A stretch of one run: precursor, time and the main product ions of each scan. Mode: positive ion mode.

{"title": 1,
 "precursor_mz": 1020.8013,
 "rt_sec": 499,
 "mzs": [115.1093, 163.1437, 173.1516, 184.8854, 231.2063, 289.2374, 307.2521, 337.1099, 367.1699, 431.9130, 555.8331, 678.7255, 773.4571, 1004.7324],
 "intensities": [78, 57, 54, 54, 68, 100, 62, 59, 57, 62, 62, 62, 54, 59]}

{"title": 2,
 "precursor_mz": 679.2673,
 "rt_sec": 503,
 "mzs": [132.1769, 141.1128, 164.0874, 201.1107, 231.9599, 284.7096, 337.1047, 338.1097, 339.1104, 342.2700, 365.1353, 366.1389, 367.1404, 575.7302],
 "intensities": [3, 3, 4, 3, 3, 3, 79, 14, 5, 3, 100, 29, 3, 4]}

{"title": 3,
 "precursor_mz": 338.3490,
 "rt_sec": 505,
 "mzs": [107.9683, 123.1204, 135.1141, 162.9026, 170.1588, 217.0799, 238.2189, 240.2302, 282.2806, 289.9745, 303.3016, 307.3152, 321.3145, 338.3442],
 "intensities": [13, 14, 10, 10, 11, 11, 12, 25, 15, 11, 24, 11, 43, 100]}

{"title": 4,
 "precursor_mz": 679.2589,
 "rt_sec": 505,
 "mzs": [155.1080, 185.1290, 216.8866, 254.9969, 337.1034, 337.2344, 338.1053, 339.1186, 364.7358, 365.1350, 366.1403, 367.1419, 459.7968, 529.1320],
 "intensities": [4, 5, 4, 3, 69, 4, 14, 4, 4, 100, 32, 4, 5, 4]}

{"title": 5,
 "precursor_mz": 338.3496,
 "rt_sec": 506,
 "mzs": [128.1122, 135.1163, 163.1464, 167.1394, 207.2106, 226.2167, 240.2327, 251.2335, 254.2419, 268.2687, 303.3031, 304.3075, 321.3152, 322.3187],
 "intensities": [25, 29, 38, 27, 23, 28, 34, 28, 27, 40, 64, 28, 100, 44]}

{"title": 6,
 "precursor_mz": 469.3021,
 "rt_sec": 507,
 "mzs": [153.0928, 174.1582, 228.8633, 234.0817, 247.8903, 283.2488, 314.7988, 360.2083, 366.1575, 422.3610, 428.1222, 453.0172],
 "intensities": [45, 47, 50, 55, 52, 100, 47, 52, 60, 37, 40, 58]}

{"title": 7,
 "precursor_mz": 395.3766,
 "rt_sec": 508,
 "mzs": [105.0693, 107.0862, 109.1004, 131.0865, 133.1000, 145.1008, 159.1170, 173.1310, 199.1495, 213.1616, 227.1788, 275.2722, 289.2885, 393.2967],
 "intensities": [56, 51, 31, 32, 43, 100, 77, 37, 32, 46, 34, 48, 35, 37]}

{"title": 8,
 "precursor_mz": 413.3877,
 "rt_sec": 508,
 "mzs": [105.0696, 107.0859, 128.0605, 131.0839, 135.1188, 145.0961, 159.1184, 161.1300, 177.1278, 233.2216, 301.1468, 395.3655, 396.3731, 411.3583],
 "intensities": [29, 27, 20, 40, 23, 17, 37, 27, 18, 18, 31, 100, 23, 35]}

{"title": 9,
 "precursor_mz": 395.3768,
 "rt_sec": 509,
 "mzs": [97.1016, 119.0827, 133.0990, 145.1012, 146.1035, 147.1152, 157.1021, 159.1160, 171.1172, 173.1337, 187.1463, 213.1604, 227.1806, 315.3035],
 "intensities": [39, 35, 52, 100, 41, 61, 38, 41, 35, 39, 35, 54, 58, 40]}

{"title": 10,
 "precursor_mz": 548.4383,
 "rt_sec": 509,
 "mzs": [115.1109, 173.1510, 231.1936, 233.1781, 266.2474, 269.7155, 285.1595, 301.2093, 337.1042, 365.1356, 539.9110, 540.4149, 540.9131, 542.3862],
 "intensities": [24, 33, 25, 26, 20, 32, 20, 20, 42, 51, 100, 63, 44, 49]}

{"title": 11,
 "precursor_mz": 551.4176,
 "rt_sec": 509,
 "mzs": [173.1524, 289.2388, 330.2322, 429.2757, 539.9083, 540.0000, 540.4183, 540.9238, 541.4153, 542.3856, 542.8894, 548.4247, 548.9272, 549.4293],
 "intensities": [21, 32, 28, 20, 100, 26, 38, 53, 39, 30, 33, 40, 45, 55]}

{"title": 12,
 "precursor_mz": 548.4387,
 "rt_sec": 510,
 "mzs": [115.1121, 173.1519, 175.1314, 231.1947, 269.7185, 272.1913, 298.7349, 330.2491, 337.1025, 539.9117, 540.4114, 540.9138, 542.3872, 542.8848],
 "intensities": [22, 27, 17, 13, 14, 10, 17, 15, 23, 100, 58, 17, 21, 26]}

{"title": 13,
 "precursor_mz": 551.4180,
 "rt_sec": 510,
 "mzs": [115.1123, 173.1535, 231.1963, 233.1749, 243.1733, 269.7217, 539.9152, 540.4140, 540.9154, 542.3876, 542.8886, 548.4203, 548.9256, 549.4276],
 "intensities": [26, 78, 26, 27, 24, 23, 67, 62, 30, 30, 26, 69, 100, 53]}

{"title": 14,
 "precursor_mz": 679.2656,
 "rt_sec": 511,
 "mzs": [107.9651, 197.1182, 337.1043, 338.1083, 339.1124, 346.1509, 365.1343, 366.1393, 366.7930, 367.1423, 377.2359, 521.2486, 622.9691, 677.4376],
 "intensities": [3, 3, 75, 16, 4, 2, 100, 24, 3, 3, 3, 3, 3, 3]}

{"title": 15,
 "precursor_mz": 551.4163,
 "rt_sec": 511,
 "mzs": [117.0887, 173.1555, 231.1944, 233.1730, 269.7133, 393.7925, 539.9108, 540.4137, 541.9100, 542.3929, 542.8917, 548.4254, 548.9290, 549.4341],
 "intensities": [33, 46, 47, 31, 32, 25, 66, 100, 26, 59, 42, 86, 98, 67]}

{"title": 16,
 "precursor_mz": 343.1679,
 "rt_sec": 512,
 "mzs": [105.0321, 163.0747, 164.0787, 309.1585, 331.2075, 341.2477],
 "intensities": [42, 100, 13, 7, 6, 5]}

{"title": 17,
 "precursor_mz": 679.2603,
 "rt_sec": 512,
 "mzs": [173.1573, 178.8844, 223.8228, 229.1462, 289.1422, 337.1048, 338.1101, 365.1361, 365.2754, 365.9408, 366.1386, 367.1412, 439.8383, 540.9709],
 "intensities": [4, 4, 3, 4, 4, 52, 16, 100, 4, 3, 42, 6, 3, 3]}

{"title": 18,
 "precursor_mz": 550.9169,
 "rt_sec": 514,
 "mzs": [117.0902, 173.1512, 214.1512, 327.7570, 339.7403, 386.2920, 427.7910, 539.9098, 540.4106, 540.9132, 542.3892, 542.8905, 548.4269, 548.9271],
 "intensities": [33, 27, 31, 18, 18, 18, 21, 51, 38, 41, 27, 44, 100, 47]}

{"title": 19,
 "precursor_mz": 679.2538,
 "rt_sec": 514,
 "mzs": [119.0834, 207.0560, 210.0741, 337.1055, 338.1091, 339.1060, 341.2924, 365.0777, 365.1359, 365.1879, 366.1368, 367.1446, 401.2455, 584.7686],
 "intensities": [4, 4, 3, 66, 16, 4, 3, 4, 100, 4, 25, 10, 4, 4]}

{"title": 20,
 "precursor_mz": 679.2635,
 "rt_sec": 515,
 "mzs": [207.1247, 249.1692, 282.2591, 298.7417, 337.1039, 338.1071, 339.1055, 365.1357, 366.1378, 367.1346, 367.1741, 443.3523, 446.8383, 639.4847],
 "intensities": [4, 4, 4, 4, 59, 16, 5, 100, 27, 9, 4, 4, 4, 4]}

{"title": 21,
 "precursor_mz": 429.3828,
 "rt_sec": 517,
 "mzs": [105.0715, 110.1069, 119.0813, 132.0901, 136.0245, 143.0825, 161.0931, 182.1113, 183.1216, 192.9502, 217.1590, 277.9264, 411.3555, 427.3429],
 "intensities": [100, 79, 97, 68, 91, 65, 71, 65, 65, 76, 65, 68, 79, 91]}

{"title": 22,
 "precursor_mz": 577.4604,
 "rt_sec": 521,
 "mzs": [117.0913, 173.1526, 233.1759, 269.7218, 272.1994, 298.7375, 337.1036, 365.1357, 568.9310, 569.4335, 569.9435, 570.4315, 571.4102, 571.9096],
 "intensities": [11, 37, 11, 12, 11, 12, 24, 21, 100, 36, 27, 24, 41, 35]}

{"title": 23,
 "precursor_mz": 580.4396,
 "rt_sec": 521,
 "mzs": [115.1105, 173.1531, 231.1971, 233.1722, 269.7172, 568.9302, 569.4302, 569.9373, 571.4100, 571.4563, 571.9075, 577.4438, 577.9495, 578.4466],
 "intensities": [18, 39, 23, 25, 20, 71, 78, 23, 40, 20, 43, 92, 100, 50]}

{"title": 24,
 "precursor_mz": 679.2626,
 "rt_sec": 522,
 "mzs": [217.0447, 233.1152, 243.0947, 337.1037, 338.1081, 339.1067, 339.7255, 344.9127, 365.1350, 366.1394, 367.1408, 503.3819, 663.1769, 679.2687],
 "intensities": [1, 1, 1, 54, 9, 2, 2, 1, 100, 25, 6, 2, 2, 2]}

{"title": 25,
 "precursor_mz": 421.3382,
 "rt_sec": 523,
 "mzs": [107.9673, 123.9381, 127.1439, 129.9903, 164.9979, 172.1378, 180.0669, 273.3146, 279.2105, 299.1472, 327.2602, 337.1088, 365.1320, 401.3488],
 "intensities": [28, 60, 31, 28, 27, 55, 32, 31, 31, 28, 31, 100, 28, 28]}

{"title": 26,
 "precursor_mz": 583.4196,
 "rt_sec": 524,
 "mzs": [213.1428, 214.1508, 243.1760, 330.7390, 338.1331, 365.1295, 571.4033, 571.9041, 572.4056, 572.9260, 579.9216, 580.4236, 580.9224, 581.4222],
 "intensities": [11, 20, 17, 12, 11, 13, 16, 14, 13, 16, 89, 100, 70, 30]}

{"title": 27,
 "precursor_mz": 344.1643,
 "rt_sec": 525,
 "mzs": [105.0326, 105.0523, 106.0361, 119.0464, 163.0421, 163.0756, 163.1386, 164.0797, 205.1176, 301.1384, 309.2036],
 "intensities": [44, 6, 7, 5, 8, 100, 6, 29, 7, 5, 5]}

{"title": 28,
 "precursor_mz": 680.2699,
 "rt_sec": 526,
 "mzs": [265.1033, 296.7893, 334.0178, 337.1065, 338.1064, 339.1064, 361.9310, 365.1344, 366.1400, 367.1373, 383.1212, 383.1503, 528.9352, 678.4662],
 "intensities": [3, 3, 3, 52, 13, 3, 3, 100, 28, 8, 3, 3, 3, 3]}

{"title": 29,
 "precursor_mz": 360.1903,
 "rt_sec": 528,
 "mzs": [77.0253, 105.0343, 106.0374, 107.0410, 107.9657, 120.9174, 123.0410, 153.0938, 163.0762, 164.0798, 165.0823, 343.1536],
 "intensities": [2, 27, 3, 2, 2, 2, 2, 2, 100, 11, 2, 2]}

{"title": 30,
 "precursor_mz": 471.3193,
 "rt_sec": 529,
 "mzs": [107.9621, 143.0683, 175.0147, 195.1383, 253.0479, 300.7900, 337.1058, 337.8371, 344.0050, 367.1359, 447.3722, 455.3666, 456.3667, 469.3277],
 "intensities": [53, 64, 64, 61, 64, 56, 75, 58, 69, 58, 56, 100, 69, 56]}

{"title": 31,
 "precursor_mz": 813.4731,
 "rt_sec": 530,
 "mzs": [125.0963, 150.9755, 217.1777, 235.0500, 289.2435, 362.9039, 365.1339, 366.1436, 367.1384, 368.1386, 371.2123, 399.3240, 471.3048, 472.3059],
 "intensities": [9, 9, 8, 9, 9, 8, 100, 23, 8, 8, 9, 9, 59, 24]}

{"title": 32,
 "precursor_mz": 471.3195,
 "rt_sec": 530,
 "mzs": [98.0719, 110.1299, 135.0014, 167.0373, 175.0131, 183.1378, 233.0758, 264.9221, 265.9522, 277.1479, 337.1017, 388.8246, 417.3477, 469.2874],
 "intensities": [59, 59, 75, 69, 94, 62, 66, 62, 78, 75, 97, 81, 66, 100]}

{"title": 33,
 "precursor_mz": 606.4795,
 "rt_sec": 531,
 "mzs": [115.1104, 173.1609, 181.1574, 255.2408, 337.1148, 365.1363, 367.1384, 394.8112, 414.8372, 597.9564, 598.4576, 598.9315, 600.4258, 604.3524],
 "intensities": [55, 62, 53, 51, 41, 100, 44, 44, 36, 76, 78, 47, 47, 40]}

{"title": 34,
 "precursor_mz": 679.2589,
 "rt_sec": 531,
 "mzs": [323.2156, 337.1049, 338.1102, 365.1352, 366.1385, 367.1443, 368.1416, 495.2691, 512.7178, 551.3316, 607.3851, 607.4339, 663.4669, 664.4600],
 "intensities": [2, 39, 11, 100, 23, 5, 5, 3, 2, 6, 2, 2, 4, 3]}

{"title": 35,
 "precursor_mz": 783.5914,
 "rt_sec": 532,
 "mzs": [115.1095, 117.0907, 137.1284, 233.1724, 299.2472, 337.1035, 365.1367, 366.1366, 369.2622, 484.3512, 615.4882, 780.5915, 781.0884, 781.5948],
 "intensities": [14, 15, 9, 9, 9, 9, 48, 23, 13, 9, 10, 54, 100, 24]}

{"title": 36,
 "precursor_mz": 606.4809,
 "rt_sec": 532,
 "mzs": [115.1131, 117.0914, 173.1542, 175.1309, 231.1932, 233.1726, 243.1731, 365.1357, 366.1349, 597.9525, 598.4525, 598.9557, 600.4265, 604.5449],
 "intensities": [37, 30, 36, 21, 20, 18, 24, 34, 24, 100, 42, 28, 39, 18]}

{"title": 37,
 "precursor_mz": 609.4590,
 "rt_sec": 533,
 "mzs": [115.0796, 173.1512, 232.1932, 337.1012, 405.3458, 423.3552, 424.3669, 597.9557, 598.4590, 599.4609, 600.9378, 606.4681, 606.9694, 607.4666],
 "intensities": [15, 27, 16, 14, 15, 19, 15, 26, 20, 24, 14, 100, 65, 55]}

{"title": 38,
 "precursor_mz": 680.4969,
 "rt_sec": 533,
 "mzs": [327.0781, 337.1025, 338.1040, 339.1107, 365.1357, 366.1375, 367.1377, 383.1385, 439.2036, 495.2588, 496.2578, 608.3878, 663.4523, 664.4540],
 "intensities": [9, 48, 10, 5, 100, 35, 4, 19, 11, 5, 4, 6, 16, 8]}

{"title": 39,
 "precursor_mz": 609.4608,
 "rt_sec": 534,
 "mzs": [117.0913, 173.1568, 231.1938, 269.7227, 423.3553, 597.9542, 598.4548, 598.9542, 599.4507, 600.4331, 600.9315, 606.4682, 606.9673, 607.4684],
 "intensities": [10, 21, 11, 10, 11, 25, 19, 10, 9, 16, 15, 100, 89, 53]}

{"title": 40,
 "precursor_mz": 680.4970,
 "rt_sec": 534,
 "mzs": [251.0480, 307.1100, 327.0811, 328.0756, 337.1040, 338.1079, 365.1351, 366.1392, 383.1410, 439.2051, 440.2241, 495.2653, 663.4513, 664.4617],
 "intensities": [7, 5, 12, 6, 47, 6, 100, 19, 17, 11, 7, 6, 29, 13]}

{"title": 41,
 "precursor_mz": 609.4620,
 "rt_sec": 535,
 "mzs": [115.1118, 117.0921, 173.1537, 231.1948, 243.1788, 272.1974, 597.9558, 598.4547, 598.9581, 600.4311, 600.9375, 606.4655, 606.9697, 607.4688],
 "intensities": [13, 12, 19, 13, 8, 11, 15, 19, 14, 15, 8, 77, 100, 53]}

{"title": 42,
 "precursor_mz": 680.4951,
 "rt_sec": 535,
 "mzs": [327.0770, 328.0787, 337.1038, 338.1079, 365.1337, 366.1410, 383.1400, 384.1464, 439.2036, 440.2025, 495.2681, 663.4537, 664.4550, 665.4600],
 "intensities": [16, 8, 51, 16, 100, 19, 23, 15, 17, 10, 12, 47, 36, 10]}

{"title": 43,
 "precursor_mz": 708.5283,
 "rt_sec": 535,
 "mzs": [251.0461, 327.0767, 365.1351, 366.1367, 367.1417, 383.1361, 439.2041, 440.2065, 495.2682, 496.2596, 608.3946, 663.4487, 664.4603, 665.4540],
 "intensities": [6, 7, 100, 29, 6, 10, 9, 7, 7, 6, 4, 17, 11, 7]}

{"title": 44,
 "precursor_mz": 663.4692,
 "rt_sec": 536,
 "mzs": [194.9467, 251.0493, 269.2464, 301.7170, 327.0755, 328.0838, 383.1452, 385.1466, 439.2007, 440.2025, 496.2826, 607.3909, 608.3911, 656.9243],
 "intensities": [21, 25, 25, 21, 100, 31, 91, 35, 39, 34, 25, 55, 39, 28]}

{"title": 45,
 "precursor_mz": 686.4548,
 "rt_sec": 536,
 "mzs": [116.9837, 158.1314, 203.1802, 215.1710, 234.1790, 235.1598, 328.9351, 384.1458, 440.2070, 441.1990, 611.4543, 665.4558, 666.4595, 668.4720],
 "intensities": [67, 69, 67, 64, 83, 69, 64, 97, 75, 100, 64, 75, 86, 69]}

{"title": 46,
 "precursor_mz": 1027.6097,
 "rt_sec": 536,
 "mzs": [168.0591, 243.1000, 244.1042, 254.1593, 365.1353, 366.1365, 367.1473, 495.2647, 523.3618, 530.8165, 663.4476, 685.4392, 686.4403, 838.0543],
 "intensities": [6, 6, 5, 5, 100, 37, 5, 5, 5, 6, 5, 19, 8, 5]}

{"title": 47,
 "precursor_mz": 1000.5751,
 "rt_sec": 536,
 "mzs": [95.0862, 164.9316, 271.2051, 291.8465, 337.1046, 338.1079, 339.1075, 423.0908, 505.1144, 523.3754, 589.1812, 627.8822, 685.4219, 686.4385],
 "intensities": [6, 7, 7, 6, 100, 25, 6, 7, 6, 6, 7, 6, 9, 18]}

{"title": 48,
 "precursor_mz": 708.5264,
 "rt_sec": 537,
 "mzs": [307.1049, 327.0799, 328.0840, 365.1370, 366.1400, 367.1417, 383.1418, 439.2047, 440.2071, 495.2670, 608.3853, 663.4537, 664.4584, 665.4636],
 "intensities": [3, 8, 5, 100, 34, 3, 13, 18, 7, 5, 3, 32, 14, 5]}

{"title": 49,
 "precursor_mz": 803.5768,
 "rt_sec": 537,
 "mzs": [112.0886, 141.1130, 147.0243, 243.1763, 439.2016, 440.1937, 486.3266, 495.2679, 496.2686, 497.3614, 551.3244, 663.4501, 733.5027, 734.5281],
 "intensities": [14, 100, 10, 8, 14, 10, 9, 21, 21, 9, 10, 19, 16, 10]}

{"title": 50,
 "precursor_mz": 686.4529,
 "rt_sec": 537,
 "mzs": [117.0899, 131.0729, 206.1414, 210.1576, 233.1729, 301.2109, 323.2620, 329.0831, 385.1424, 440.2011, 517.4017, 609.4023, 665.4619, 686.4443],
 "intensities": [23, 17, 21, 21, 27, 21, 26, 18, 22, 22, 27, 26, 21, 100]}

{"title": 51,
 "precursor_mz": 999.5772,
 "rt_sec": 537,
 "mzs": [116.8719, 173.1520, 185.9876, 321.1561, 330.9180, 337.1040, 338.1070, 339.1141, 455.1315, 482.7769, 685.4397, 686.4355, 687.4664, 801.9910],
 "intensities": [5, 6, 5, 5, 5, 100, 24, 5, 6, 6, 22, 11, 5, 7]}

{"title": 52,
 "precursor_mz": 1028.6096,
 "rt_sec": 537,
 "mzs": [215.9652, 263.7453, 365.1344, 366.1380, 367.1414, 384.9215, 625.4582, 664.9244, 685.4302, 744.4594],
 "intensities": [5, 7, 100, 37, 8, 5, 5, 5, 10, 5]}

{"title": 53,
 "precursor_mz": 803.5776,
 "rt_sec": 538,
 "mzs": [112.0873, 141.0869, 141.1132, 142.1149, 159.1558, 337.1025, 417.2950, 495.2663, 496.2636, 551.3324, 664.4516, 733.5034, 734.5004, 735.5009],
 "intensities": [27, 7, 100, 16, 7, 11, 7, 17, 10, 8, 8, 17, 13, 7]}

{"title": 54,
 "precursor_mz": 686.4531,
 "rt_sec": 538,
 "mzs": [206.1386, 215.1624, 244.2534, 264.1718, 307.1584, 315.2929, 322.7224, 348.2890, 373.0767, 440.2029, 447.8898, 631.4549, 665.4622, 666.4628],
 "intensities": [62, 49, 49, 58, 49, 62, 51, 53, 51, 53, 56, 53, 100, 96]}

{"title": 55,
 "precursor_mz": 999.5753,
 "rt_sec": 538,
 "mzs": [117.0848, 289.2335, 323.2870, 335.1891, 336.2566, 337.1045, 337.3039, 338.1056, 365.1406, 417.8557, 685.4327, 686.4263, 690.3379, 704.4471],
 "intensities": [7, 6, 6, 7, 6, 100, 6, 23, 7, 7, 21, 10, 6, 6]}

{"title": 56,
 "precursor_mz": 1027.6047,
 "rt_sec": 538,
 "mzs": [227.2089, 269.8676, 365.1347, 366.1383, 367.1410, 383.1486, 439.2088, 495.2578, 549.6910, 664.4794, 685.4341, 686.4412, 733.7346, 1025.1758],
 "intensities": [5, 5, 100, 19, 9, 6, 7, 5, 5, 5, 25, 6, 5, 6]}

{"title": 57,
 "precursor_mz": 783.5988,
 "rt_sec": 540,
 "mzs": [115.1138, 126.1036, 173.1544, 365.1375, 366.1394, 408.3225, 506.3488, 630.4611, 775.1015, 780.5908, 781.0924, 781.6025, 781.9366, 782.0961],
 "intensities": [23, 9, 14, 41, 12, 10, 9, 9, 9, 47, 100, 36, 10, 25]}

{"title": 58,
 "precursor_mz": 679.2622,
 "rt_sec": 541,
 "mzs": [327.0769, 328.0813, 337.1040, 338.1093, 365.1364, 366.1393, 383.1396, 439.2061, 440.2078, 495.2610, 607.3950, 608.3892, 663.4515, 664.4534],
 "intensities": [10, 5, 54, 14, 100, 25, 21, 17, 6, 6, 5, 7, 55, 31]}

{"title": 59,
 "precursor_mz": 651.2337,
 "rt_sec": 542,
 "mzs": [192.1639, 242.9222, 316.1870, 337.1048, 338.1091, 339.1055, 387.7591, 392.2434, 425.2984, 493.2886, 501.6662, 569.4834, 648.4365, 649.4037],
 "intensities": [4, 5, 4, 100, 17, 13, 4, 4, 4, 4, 4, 4, 5, 4]}

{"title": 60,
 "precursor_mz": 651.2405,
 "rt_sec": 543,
 "mzs": [113.0579, 117.0676, 173.1547, 198.9483, 221.1358, 289.1152, 306.8903, 337.1043, 338.1084, 339.1062, 365.1425, 366.1919, 483.0000, 522.1256],
 "intensities": [5, 4, 4, 4, 5, 5, 4, 100, 27, 15, 5, 4, 5, 5]}

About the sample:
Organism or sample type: Homo sapiens
Mass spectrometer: maXis
Sample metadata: material: skin swab
Dataset: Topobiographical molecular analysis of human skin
